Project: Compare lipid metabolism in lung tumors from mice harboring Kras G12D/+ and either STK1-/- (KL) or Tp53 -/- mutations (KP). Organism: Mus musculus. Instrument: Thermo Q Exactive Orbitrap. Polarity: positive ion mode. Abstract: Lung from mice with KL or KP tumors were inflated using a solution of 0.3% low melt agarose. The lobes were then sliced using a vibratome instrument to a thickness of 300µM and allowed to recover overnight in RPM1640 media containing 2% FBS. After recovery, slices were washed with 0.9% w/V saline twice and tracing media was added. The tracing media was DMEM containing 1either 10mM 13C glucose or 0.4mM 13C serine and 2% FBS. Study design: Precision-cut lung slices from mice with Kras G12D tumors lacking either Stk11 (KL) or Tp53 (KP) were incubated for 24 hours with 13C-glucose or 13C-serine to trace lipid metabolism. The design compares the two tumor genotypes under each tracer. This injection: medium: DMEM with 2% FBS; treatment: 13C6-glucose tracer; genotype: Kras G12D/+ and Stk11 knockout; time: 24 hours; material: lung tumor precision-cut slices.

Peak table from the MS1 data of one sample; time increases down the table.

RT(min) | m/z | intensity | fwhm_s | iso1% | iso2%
12.10 | 1507.259 | 2.3e6 | 5 | 87 | 105
12.10 | 1410.083 | 1.8e6 | 5 | - | -
12.10 | 706.573 | 1.3e6 | 3 | - | -
12.11 | 769.686 | 2.5e6 | 7 | - | -
12.11 | 778.535 | 1.1e6 | 3 | - | -
12.11 | 1515.287 | 7.8e5 | 6 | - | -
12.12 | 1518.297 | 1.2e6 | 3 | - | -
12.13 | 768.681 | 2.4e6 | 7 | - | -
12.13 | 610.183 | 1.9e6 | 5 | - | -
12.14 | 1514.184 | 1.6e6 | 7 | - | -
12.14 | 799.594 | 1.4e6 | 5 | - | -
12.15 | 1496.047 | 3.7e6 | 4 | 87 | -
12.15 | 1514.093 | 1.4e6 | 4 | 101 | -
12.15 | 1541.199 | 1.4e6 | 7 | 85 | -
12.16 | 692.521 | 5.3e6 | 4 | - | -
12.16 | 695.531 | 2.8e6 | 5 | 38 | -
12.16 | 1558.156 | 1.3e6 | 3 | - | -
12.16 | 770.509 | 1.3e6 | 5 | - | -
12.16 | 722.511 | 1.0e6 | 12 | - | -
12.16 | 1439.124 | 9.9e5 | 3 | - | -
12.16 | 776.599 | 7.6e5 | 4 | - | -
12.17 | 704.558 | 3.8e6 | 6 | 53 | -
12.17 | 1510.167 | 1.7e6 | 5 | 96 | -
12.17 | 794.625 | 1.5e6 | 4 | - | -
12.17 | 1516.193 | 1.2e6 | 5 | - | -
12.17 | 807.639 | 7.7e5 | 6 | - | -
12.17 | 754.538 | 3.2e6 | 4 | 37 | -
12.17 | 584.511 | 1.6e6 | 6 | - | -
12.17 | 607.508 | 1.4e6 | 6 | - | -
12.17 | 1506.088 | 9.9e5 | 6 | - | -
12.17 | 1456.074 | 9.7e5 | 3 | 103 | -
12.17 | 1443.103 | 6.9e5 | 6 | - | -
12.18 | 1560.170 | 3.0e6 | 3 | 55 | 37
12.18 | 775.595 | 2.9e6 | 5 | - | -
12.18 | 746.509 | 2.3e6 | 5 | - | -
12.18 | 693.524 | 2.0e6 | 5 | - | -
12.18 | 1559.160 | 1.6e6 | 4 | - | -
12.18 | 1534.156 | 1.5e6 | 4 | 136 | -
12.18 | 1548.171 | 1.2e6 | 5 | - | -
12.19 | 816.588 | 2.8e6 | 5 | 60 | -
